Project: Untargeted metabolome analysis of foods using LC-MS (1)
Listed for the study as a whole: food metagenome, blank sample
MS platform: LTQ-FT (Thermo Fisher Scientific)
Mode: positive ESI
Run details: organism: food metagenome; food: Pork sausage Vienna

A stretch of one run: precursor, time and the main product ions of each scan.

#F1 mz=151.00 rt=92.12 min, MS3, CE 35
VS (> 70 %): m/z 132.8727
S (30–70 %): m/z 94.9688, 109.0534
M (10–30 %): m/z 80.9236, 123.0141, 105.0592, 78.9531
W (≤ 10 %): m/z 83.1230, 90.9533, 93.1943, 82.5136, 68.8844

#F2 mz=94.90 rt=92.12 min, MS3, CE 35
VS (> 70 %): m/z 67.0003

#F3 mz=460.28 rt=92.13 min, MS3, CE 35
VS (> 70 %): m/z 312.2263, 375.2221
S (30–70 %): m/z 347.1509
M (10–30 %): m/z 338.2838, 260.0703, 225.1084, 377.4073
W (≤ 10 %): m/z 253.1990, 333.2867, 226.9943, 357.2901, 176.8004, 201.1123, 324.2211, 187.0708, 239.3278, 160.8796, 168.6810, 174.7957, 251.3889, 273.9642, 229.1631

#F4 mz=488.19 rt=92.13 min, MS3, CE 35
VS (> 70 %): m/z 403.2337, 460.2670
S (30–70 %): m/z 470.2227, 366.2032, 375.1882
W (≤ 10 %): m/z 260.3232, 338.2330, 312.3286, 226.9709, 404.8328, 230.2858, 384.9328, 340.3391, 348.3097, 347.2096, 345.2574, 327.2564, 402.2385, 357.3444, 252.8412, 386.9439, 185.1748

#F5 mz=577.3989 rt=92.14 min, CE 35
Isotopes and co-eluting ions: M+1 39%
VS (> 70 %): m/z 342.2502
S (30–70 %): m/z 236.1749
W (≤ 10 %): m/z 463.2827, 229.1683, 491.3591, 462.2109, 492.3279, 490.3156, 369.3293

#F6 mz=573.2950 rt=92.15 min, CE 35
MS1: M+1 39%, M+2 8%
VS (> 70 %): m/z 460.2922
S (30–70 %): m/z 488.2648
M (10–30 %): m/z 312.2553, 403.2790
W (≤ 10 %): m/z 470.3456, 366.2476, 487.4747, 461.2220, 375.2391, 338.2865, 260.2524, 489.2874, 357.3063, 347.2725, 348.2533, 385.1873

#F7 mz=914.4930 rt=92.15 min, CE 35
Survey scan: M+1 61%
VS (> 70 %): m/z 573.5651, 876.6426
S (30–70 %): m/z 895.7222, 853.4827
M (10–30 %): m/z 784.3000, 852.4438

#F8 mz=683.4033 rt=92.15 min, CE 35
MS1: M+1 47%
VS (> 70 %): m/z 343.2760
S (30–70 %): m/z 342.3188, 344.2873
W (≤ 10 %): m/z 667.2902, 230.0761, 531.5106, 571.9281, 594.5848, 478.1087, 486.4698, 398.3046

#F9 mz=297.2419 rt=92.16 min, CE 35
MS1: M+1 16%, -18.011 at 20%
VS (> 70 %): m/z 279.2067
W (≤ 10 %): m/z 261.2266

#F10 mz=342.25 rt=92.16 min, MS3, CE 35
VS (> 70 %): m/z 229.1955
W (≤ 10 %): m/z 199.1825, 135.0699

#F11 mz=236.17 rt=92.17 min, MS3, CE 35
VS (> 70 %): m/z 150.9740
S (30–70 %): m/z 94.9534, 108.8827, 85.9095
M (10–30 %): m/z 111.9893, 132.9056, 69.0726, 182.1711
W (≤ 10 %): m/z 190.6755, 158.9020, 80.9025, 79.1570, 218.4991

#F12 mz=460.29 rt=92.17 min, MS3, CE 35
VS (> 70 %): m/z 312.2841
S (30–70 %): m/z 375.1541, 347.1396
M (10–30 %): m/z 260.1926, 338.3233, 227.1566
W (≤ 10 %): m/z 200.9816, 333.0926, 225.1497, 286.0963, 325.2295, 187.1476, 377.3353, 253.1705, 288.3508, 175.0934, 298.2518, 293.3000, 140.3030, 213.0854, 274.1658, 161.9966

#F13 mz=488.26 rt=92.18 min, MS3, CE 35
VS (> 70 %): m/z 403.2847, 460.3706
S (30–70 %): m/z 366.1846, 470.2356, 375.1288
M (10–30 %): m/z 357.2000, 385.2750
W (≤ 10 %): m/z 359.2701, 347.1821, 227.1199, 312.2490, 260.2735, 327.2713, 307.1898, 338.2590, 243.6145, 339.2001, 211.0692, 255.2384, 274.4915, 458.2986, 283.0828

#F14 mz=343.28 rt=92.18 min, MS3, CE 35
VS (> 70 %): m/z 230.3706, 229.4903
S (30–70 %): m/z 310.1728

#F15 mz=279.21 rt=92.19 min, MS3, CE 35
VS (> 70 %): m/z 261.2222
S (30–70 %): m/z 243.2314
M (10–30 %): m/z 164.9995, 163.0526
W (≤ 10 %): m/z 233.2003, 181.1438, 147.0383, 137.0848, 251.1170, 173.0818, 161.0793, 122.9582, 208.9577, 167.1102, 177.0760, 149.1212, 151.0143, 195.1021, 222.9346, 144.9578, 98.9573, 118.9306

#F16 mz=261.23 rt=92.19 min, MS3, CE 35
VS (> 70 %): m/z 243.2044
M (10–30 %): m/z 149.2472, 161.1355, 163.0384
W (≤ 10 %): m/z 173.3403, 215.2099, 147.1757, 131.1653, 217.3004, 201.1667, 137.1395, 175.3421, 187.2725, 165.0996, 233.3665, 159.1184, 135.0431

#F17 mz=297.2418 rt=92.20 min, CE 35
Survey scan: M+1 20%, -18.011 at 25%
VS (> 70 %): m/z 279.2691
W (≤ 10 %): m/z 261.2118, 243.3335

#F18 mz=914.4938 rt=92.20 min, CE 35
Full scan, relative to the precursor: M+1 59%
VS (> 70 %): m/z 312.2465, 704.9888, 510.4600
S (30–70 %): m/z 585.2102, 896.2758

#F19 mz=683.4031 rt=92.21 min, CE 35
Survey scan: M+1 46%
VS (> 70 %): m/z 343.2533, 344.3311
S (30–70 %): m/z 342.3335
M (10–30 %): m/z 230.2808
W (≤ 10 %): m/z 652.8481, 572.0777, 190.8780, 459.4293, 667.5526, 666.7233, 497.0062, 599.1082, 571.2281, 235.2814, 613.3735, 228.7427, 624.1159, 598.3127, 625.2277, 463.3157, 222.0885, 597.6591

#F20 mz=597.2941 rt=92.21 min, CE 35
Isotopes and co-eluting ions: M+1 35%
VS (> 70 %): m/z 512.3123
M (10–30 %): m/z 312.2474
W (≤ 10 %): m/z 286.2480, 484.3708, 427.1811, 390.2017, 227.0121, 399.1772, 494.3613, 338.3435, 201.1665, 449.4842, 470.3703, 311.2220, 364.1747, 192.0723, 337.2861, 579.5662

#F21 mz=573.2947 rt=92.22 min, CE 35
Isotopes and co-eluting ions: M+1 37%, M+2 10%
VS (> 70 %): m/z 460.2538
S (30–70 %): m/z 488.2375
M (10–30 %): m/z 461.3140, 489.3307, 312.1994, 470.2701
W (≤ 10 %): m/z 403.1606, 366.2639, 471.3187, 375.1288, 357.0807, 313.2033, 260.2280, 404.0854, 348.3500, 338.2817, 385.1978, 340.2743, 367.2076, 347.1284, 376.2371, 261.2710

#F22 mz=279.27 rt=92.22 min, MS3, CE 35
VS (> 70 %): m/z 261.2332
S (30–70 %): m/z 243.2513
M (10–30 %): m/z 165.0981, 163.0393
W (≤ 10 %): m/z 233.2451, 146.9799, 181.1929, 251.2351, 173.1126, 123.1111, 178.9865, 150.9493, 195.0608, 94.9825, 223.1188, 159.0764, 136.9959, 161.1548, 167.1256, 209.2264, 187.1611, 149.1662

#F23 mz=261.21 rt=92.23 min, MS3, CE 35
VS (> 70 %): m/z 243.3375
M (10–30 %): m/z 189.1904, 163.1889, 160.8875, 73.2685, 135.0053
W (≤ 10 %): m/z 146.8400, 203.4147, 131.0263, 215.5717, 187.0494, 217.0332, 245.8835, 144.7934

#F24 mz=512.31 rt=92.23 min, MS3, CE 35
VS (> 70 %): m/z 427.2288
S (30–70 %): m/z 484.3825, 399.2546
M (10–30 %): m/z 494.2872, 390.1863, 305.1128, 409.2817, 277.1443, 279.1712
W (≤ 10 %): m/z 383.0936, 336.3661, 381.2816, 468.2447, 319.2093, 251.1195, 385.2001, 312.2542, 333.2689, 208.9258, 345.3300, 281.1763, 364.4498

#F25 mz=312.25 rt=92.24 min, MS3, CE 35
VS (> 70 %): m/z 227.1293
W (≤ 10 %): m/z 111.9907, 163.9454, 242.7408, 201.2380, 161.1318, 95.4931, 268.3297

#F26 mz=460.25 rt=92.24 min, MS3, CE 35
VS (> 70 %): m/z 312.2976
S (30–70 %): m/z 375.2511, 347.1553, 260.0331
M (10–30 %): m/z 224.9707, 376.0987, 253.0806, 338.0992
W (≤ 10 %): m/z 332.7443, 305.4368, 286.2649, 201.2592, 377.2866, 349.2392, 176.8811, 241.1161, 357.1323, 325.1482, 174.9526, 164.0939, 284.2751, 160.9582

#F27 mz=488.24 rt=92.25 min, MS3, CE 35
VS (> 70 %): m/z 403.1602
S (30–70 %): m/z 460.3098, 470.3965
M (10–30 %): m/z 375.0518, 366.2962, 281.1748, 385.2383
W (≤ 10 %): m/z 340.3373, 286.4204, 260.1810, 404.3398, 348.3094, 312.2126, 471.4694, 338.2612, 461.3005, 333.2483, 405.1627, 201.0969, 367.1190, 161.2258, 255.1407

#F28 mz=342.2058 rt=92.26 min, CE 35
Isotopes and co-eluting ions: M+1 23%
VS (> 70 %): m/z 229.0796

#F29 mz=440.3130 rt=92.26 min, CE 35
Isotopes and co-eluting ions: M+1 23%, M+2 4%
VS (> 70 %): m/z 422.2578
S (30–70 %): m/z 397.2285
W (≤ 10 %): m/z 379.2538

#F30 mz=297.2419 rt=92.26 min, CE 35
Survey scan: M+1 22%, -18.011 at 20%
VS (> 70 %): m/z 279.1990
W (≤ 10 %): m/z 261.3152, 243.2308

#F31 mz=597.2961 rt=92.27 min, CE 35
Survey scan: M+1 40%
VS (> 70 %): m/z 512.2629
M (10–30 %): m/z 312.1969, 427.1367
W (≤ 10 %): m/z 286.2563, 484.2996, 494.3315, 390.1934, 227.1362, 399.2975, 364.3606, 468.2758, 277.2731, 579.3123, 319.1152, 512.8810

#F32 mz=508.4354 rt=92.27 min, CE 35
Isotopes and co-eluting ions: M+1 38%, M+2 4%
VS (> 70 %): m/z 347.4213
S (30–70 %): m/z 191.0349, 240.9337, 227.2109
M (10–30 %): m/z 491.2165, 490.1366, 247.1686, 378.2094, 269.1914, 170.8951, 184.0987, 297.2205, 193.0202, 449.2112, 337.1913, 198.9736, 277.1717, 203.2617, 190.0659, 207.1229, 189.1688, 263.1118

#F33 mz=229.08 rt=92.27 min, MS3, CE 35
VS (> 70 %): m/z 199.1175, 161.0511
M (10–30 %): m/z 187.0596, 173.0415
W (≤ 10 %): m/z 134.9268, 171.1337, 157.1749, 130.8736, 201.0963, 149.1134

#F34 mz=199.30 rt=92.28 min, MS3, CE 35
VS (> 70 %): m/z 170.9916
S (30–70 %): m/z 156.9879

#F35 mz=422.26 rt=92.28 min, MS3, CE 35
VS (> 70 %): m/z 379.1487
M (10–30 %): m/z 268.2362
W (≤ 10 %): m/z 407.4378, 198.8320

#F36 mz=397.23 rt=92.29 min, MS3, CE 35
VS (> 70 %): m/z 299.1417
W (≤ 10 %): m/z 154.9946, 172.9678, 369.3596, 126.8861, 168.3854, 379.3058, 281.6734, 139.1778

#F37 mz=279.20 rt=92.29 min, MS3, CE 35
VS (> 70 %): m/z 261.1929
S (30–70 %): m/z 243.2431
M (10–30 %): m/z 165.1157, 163.1105
W (≤ 10 %): m/z 233.1544, 147.0884, 251.2367, 181.1387, 137.0726, 209.1519, 191.1393, 173.1682, 167.0337, 187.0697, 223.1316, 144.9844, 134.9973, 151.0730, 195.1462, 123.0525, 120.9655, 160.9735

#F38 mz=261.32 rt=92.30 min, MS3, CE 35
VS (> 70 %): m/z 243.2735
M (10–30 %): m/z 147.0540, 163.1214
W (≤ 10 %): m/z 161.0866, 159.0286, 121.0919, 233.1312, 177.2967, 203.2001, 201.1171, 167.2241, 98.9807, 95.1708

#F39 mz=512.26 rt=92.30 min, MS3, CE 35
VS (> 70 %): m/z 427.1498
S (30–70 %): m/z 484.2484, 399.2428
M (10–30 %): m/z 494.2560, 305.1785, 390.2534, 279.1727
W (≤ 10 %): m/z 409.2998, 277.1953, 385.3004, 364.3017, 381.2249, 371.2292, 373.3690, 362.3187, 223.2489, 260.2090, 468.3224, 470.1707, 397.2451, 293.1418, 280.1196

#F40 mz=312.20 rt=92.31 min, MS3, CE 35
VS (> 70 %): m/z 227.1022
W (≤ 10 %): m/z 112.1573, 184.2056, 140.0595, 169.1064

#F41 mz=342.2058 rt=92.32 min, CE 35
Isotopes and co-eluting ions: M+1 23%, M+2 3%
VS (> 70 %): m/z 229.1266
W (≤ 10 %): m/z 161.0267

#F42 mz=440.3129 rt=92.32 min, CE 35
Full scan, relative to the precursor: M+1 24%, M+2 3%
VS (> 70 %): m/z 422.1905
S (30–70 %): m/z 397.2425
W (≤ 10 %): m/z 379.4087

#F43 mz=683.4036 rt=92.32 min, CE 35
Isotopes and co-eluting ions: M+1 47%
VS (> 70 %): m/z 342.2707
W (≤ 10 %): m/z 229.2015

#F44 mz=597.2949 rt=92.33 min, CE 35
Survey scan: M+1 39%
VS (> 70 %): m/z 512.2437
W (≤ 10 %): m/z 286.2030, 312.2153, 484.2534, 427.2735, 390.2474, 226.9697, 319.3279, 468.3768, 362.3284, 364.2475, 579.3297, 494.4966

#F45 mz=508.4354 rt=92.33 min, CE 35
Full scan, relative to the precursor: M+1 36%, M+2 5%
VS (> 70 %): m/z 490.4087, 329.3213
S (30–70 %): m/z 240.9753, 297.1569, 269.0106, 255.1508, 309.2425, 283.1275, 157.0649, 199.1043, 353.3689, 253.1032, 227.2885
M (10–30 %): m/z 193.1897, 188.9820, 207.1145, 209.2516, 295.1039, 177.0967, 337.3796, 163.0614, 213.0541

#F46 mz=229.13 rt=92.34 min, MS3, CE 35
VS (> 70 %): m/z 160.9845, 199.0054
S (30–70 %): m/z 187.0368
M (10–30 %): m/z 171.0745
W (≤ 10 %): m/z 173.0283, 134.9602, 157.0243, 148.9290, 185.1793, 142.9523

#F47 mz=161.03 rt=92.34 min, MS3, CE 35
VS (> 70 %): m/z 131.0855
M (10–30 %): m/z 123.3126

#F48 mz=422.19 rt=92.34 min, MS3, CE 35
VS (> 70 %): m/z 379.1246
W (≤ 10 %): m/z 268.4398, 404.6772, 377.3174, 266.2980, 206.0983, 267.4776, 155.0959, 380.0965

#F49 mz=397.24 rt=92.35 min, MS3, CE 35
VS (> 70 %): m/z 299.1555
W (≤ 10 %): m/z 225.1332, 280.8701, 169.0471, 379.3825, 180.6555, 173.1970, 141.0560, 154.3993

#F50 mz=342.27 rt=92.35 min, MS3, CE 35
VS (> 70 %): m/z 229.1732
W (≤ 10 %): m/z 199.1173

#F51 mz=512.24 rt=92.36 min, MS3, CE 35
VS (> 70 %): m/z 427.1551, 484.2949
S (30–70 %): m/z 399.1938
M (10–30 %): m/z 305.1173, 494.3021, 390.2819, 279.3035, 381.1727
W (≤ 10 %): m/z 277.0690, 468.0912, 293.0486, 336.2880, 280.2188, 275.0399, 364.4462, 409.2690, 254.9855, 319.2476, 367.1458, 359.2501, 385.2175, 338.3141

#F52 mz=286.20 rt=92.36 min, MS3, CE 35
VS (> 70 %): m/z 201.0778
W (≤ 10 %): m/z 122.2052, 149.8315, 215.1566

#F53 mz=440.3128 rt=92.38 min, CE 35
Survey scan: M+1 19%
VS (> 70 %): m/z 422.1796
S (30–70 %): m/z 397.2232
W (≤ 10 %): m/z 379.2436

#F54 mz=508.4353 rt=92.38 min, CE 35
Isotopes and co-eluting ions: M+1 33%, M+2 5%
VS (> 70 %): m/z 347.4050
S (30–70 %): m/z 269.0850, 490.3531, 329.4012, 221.1605, 283.0903, 281.1924, 297.1225
M (10–30 %): m/z 175.1395, 255.0641, 202.9488, 149.0312, 247.2849, 179.1128, 227.1203, 263.0195, 267.3159, 199.2079, 207.1398, 240.9362, 311.3273, 177.0300

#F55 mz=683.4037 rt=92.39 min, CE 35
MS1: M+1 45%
VS (> 70 %): m/z 342.2878
W (≤ 10 %): m/z 229.2798, 665.6065, 220.0491, 628.2894, 639.7026, 540.6440, 569.6947, 411.0202, 595.4153, 215.0988, 634.4735

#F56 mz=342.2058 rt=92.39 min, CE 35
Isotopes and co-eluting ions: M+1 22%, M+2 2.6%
VS (> 70 %): m/z 229.1530, 230.0799
W (≤ 10 %): m/z 199.0555, 324.7332

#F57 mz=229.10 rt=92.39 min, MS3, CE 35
VS (> 70 %): m/z 161.0012, 199.1173
S (30–70 %): m/z 187.1086
M (10–30 %): m/z 172.9492, 135.0547
W (≤ 10 %): m/z 171.1768, 157.0347, 201.1054, 131.1974, 142.9622, 149.0597, 197.1383

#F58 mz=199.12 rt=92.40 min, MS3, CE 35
VS (> 70 %): m/z 171.3201
S (30–70 %): m/z 129.0076, 157.1366, 127.2234

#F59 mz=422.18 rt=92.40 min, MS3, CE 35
VS (> 70 %): m/z 379.1683
M (10–30 %): m/z 267.0733, 268.4593
W (≤ 10 %): m/z 380.0426, 125.3598

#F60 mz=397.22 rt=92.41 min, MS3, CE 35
VS (> 70 %): m/z 299.1679
W (≤ 10 %): m/z 169.2317, 260.5176, 172.9248, 155.1483, 281.2532, 224.5481, 225.1577

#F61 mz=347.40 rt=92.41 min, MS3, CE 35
VS (> 70 %): m/z 134.9069, 235.1254, 277.2610
S (30–70 %): m/z 109.1837, 329.2326
M (10–30 %): m/z 211.4558, 120.9448

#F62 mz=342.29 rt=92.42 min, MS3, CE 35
VS (> 70 %): m/z 229.1990
W (≤ 10 %): m/z 161.1469, 189.0716, 168.1713

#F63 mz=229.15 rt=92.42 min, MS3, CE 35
VS (> 70 %): m/z 161.0039, 199.0829
S (30–70 %): m/z 187.1302
M (10–30 %): m/z 172.9480
W (≤ 10 %): m/z 135.0307, 171.0319, 157.0311, 130.9700, 149.1077, 143.1288
